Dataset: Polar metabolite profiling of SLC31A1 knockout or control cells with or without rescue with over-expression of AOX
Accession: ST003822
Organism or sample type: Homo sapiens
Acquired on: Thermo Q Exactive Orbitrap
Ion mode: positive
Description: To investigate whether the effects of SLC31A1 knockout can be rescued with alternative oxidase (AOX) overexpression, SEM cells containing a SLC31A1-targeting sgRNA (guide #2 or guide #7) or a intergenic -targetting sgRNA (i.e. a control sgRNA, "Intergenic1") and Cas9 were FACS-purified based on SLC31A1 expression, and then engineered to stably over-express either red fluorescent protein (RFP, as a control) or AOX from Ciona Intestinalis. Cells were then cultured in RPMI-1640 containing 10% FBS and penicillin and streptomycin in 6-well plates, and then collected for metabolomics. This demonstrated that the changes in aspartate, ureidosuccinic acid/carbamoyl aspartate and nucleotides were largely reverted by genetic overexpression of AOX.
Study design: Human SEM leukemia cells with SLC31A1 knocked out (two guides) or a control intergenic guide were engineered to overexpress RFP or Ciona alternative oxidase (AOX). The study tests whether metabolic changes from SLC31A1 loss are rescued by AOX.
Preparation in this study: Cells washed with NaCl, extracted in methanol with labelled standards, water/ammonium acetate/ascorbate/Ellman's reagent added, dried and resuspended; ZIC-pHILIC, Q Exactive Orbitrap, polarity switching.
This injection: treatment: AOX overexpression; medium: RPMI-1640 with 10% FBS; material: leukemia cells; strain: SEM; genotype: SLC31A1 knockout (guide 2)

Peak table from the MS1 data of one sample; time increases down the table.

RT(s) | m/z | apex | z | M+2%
485 | 229.082 | 4.5e5 | - | -
485 | 304.113 | 3.8e5 | - | -
485 | 258.080 | 3.2e5 | - | -
485 | 260.076 | 3.0e5 | - | -
485 | 232.043 | 2.4e5 | - | -
485 | 261.071 | 1.7e5 | - | -
485 | 410.071 | 1.4e5 | - | -
485 | 124.039 | 1.3e5 | - | -
485 | 205.090 | 1.3e5 | - | -
485 | 424.107 | 1.2e5 | - | -
485 | 139.039 | 1.1e5 | - | -
485 | 346.086 | 1.1e5 | - | -
485 | 287.076 | 1.0e5 | - | -
485 | 358.054 | 9.6e4 | - | -
485 | 395.128 | 8.5e4 | - | -
485 | 304.102 | 7.8e4 | - | -
485 | 316.101 | 7.1e4 | - | -
487 | 305.097 | 2.1e5 | - | -
487 | 188.092 | 1.8e5 | - | -
487 | 154.061 | 8.8e4 | - | -
487 | 279.158 | 7.1e4 | - | -
487 | 374.106 | 6.9e4 | - | -
488 | 216.087 | 4.2e5 | - | -
488 | 160.060 | 2.7e5 | - | -
488 | 408.112 | 2.2e5 | - | -
488 | 176.055 | 1.8e5 | - | -
488 | 276.118 | 1.6e5 | - | -
488 | 273.058 | 1.5e5 | - | -
488 | 316.063 | 1.4e5 | - | -
488 | 290.098 | 1.3e5 | - | -
488 | 192.063 | 1.3e5 | - | -
488 | 126.055 | 1.2e5 | - | -
488 | 243.061 | 1.1e5 | - | -
488 | 171.040 | 1.1e5 | - | -
488 | 200.055 | 1.1e5 | - | -
488 | 241.082 | 1.0e5 | - | -
488 | 236.014 | 1.0e5 | - | -
488 | 291.118 | 9.9e4 | - | -
488 | 323.079 | 9.8e4 | - | -
488 | 394.144 | 9.8e4 | - | -
488 | 374.118 | 9.7e4 | - | -
488 | 173.044 | 8.6e4 | - | -
488 | 302.086 | 8.6e4 | - | -
488 | 301.102 | 8.4e4 | - | -
488 | 359.126 | 8.2e4 | - | -
488 | 215.103 | 8.1e4 | - | -
488 | 328.113 | 6.7e4 | - | -
488 | 308.097 | 6.3e4 | - | -
490 | 238.092 | 2.7e5 | - | -
490 | 329.097 | 2.1e5 | - | -
490 | 106.086 | 2.1e5 | - | -
490 | 410.083 | 1.8e5 | - | -
490 | 379.133 | 1.7e5 | - | -
490 | 146.081 | 1.7e5 | - | -
490 | 168.066 | 1.7e5 | - | -
490 | 242.113 | 1.7e5 | - | -
490 | 264.071 | 1.5e5 | - | -
490 | 134.081 | 1.3e5 | - | -
490 | 303.068 | 1.2e5 | - | -
490 | 345.102 | 1.0e5 | - | -
490 | 148.097 | 1.0e5 | - | -
490 | 320.097 | 9.4e4 | - | -
490 | 387.089 | 8.6e4 | - | -
490 | 286.139 | 8.3e4 | - | -
490 | 308.133 | 7.6e4 | - | -
490 | 370.133 | 6.3e4 | - | -
491 | 270.108 | 2.3e5 | - | -
491 | 347.057 | 1.9e5 | - | -
491 | 361.074 | 8.1e4 | - | -
491 | 165.094 | 7.7e4 | - | -
491 | 263.095 | 7.4e4 | - | -
491 | 350.107 | 7.3e4 | - | -
491 | 118.050 | 7.3e4 | - | -
493 | 332.074 | 4.3e5 | - | -
493 | 162.076 | 4.1e5 | - | -
493 | 666.129 | 1.9e5 | - | -
493 | 402.112 | 1.4e5 | - | -
493 | 203.056 | 1.1e5 | - | -
493 | 170.045 | 8.9e4 | - | -
494 | 366.138 | 1.4e5 | - | -
494 | 123.989 | 1.3e5 | - | -
494 | 314.084 | 9.8e4 | - | -
494 | 455.086 | 7.7e4 | - | -
494 | 401.068 | 7.6e4 | - | -
494 | 373.074 | 7.5e4 | - | -
494 | 403.114 | 7.2e4 | - | -
494 | 166.084 | 6.2e4 | - | -
494 | 285.108 | 5.6e4 | - | -
494 | 317.097 | 5.6e4 | - | -
496 | 291.068 | 4.0e5 | - | -
496 | 407.080 | 1.3e5 | - | -
496 | 423.123 | 9.1e4 | - | -
496 | 563.108 | 9.1e4 | - | -
496 | 306.118 | 5.5e4 | - | -
497 | 340.076 | 1.5e5 | - | -
497 | 461.357 | 7.1e4 | - | -
497 | 294.117 | 6.9e4 | - | -
497 | 155.034 | 6.4e4 | - | -
499 | 344.107 | 1.7e5 | - | -
499 | 231.047 | 1.4e5 | - | -
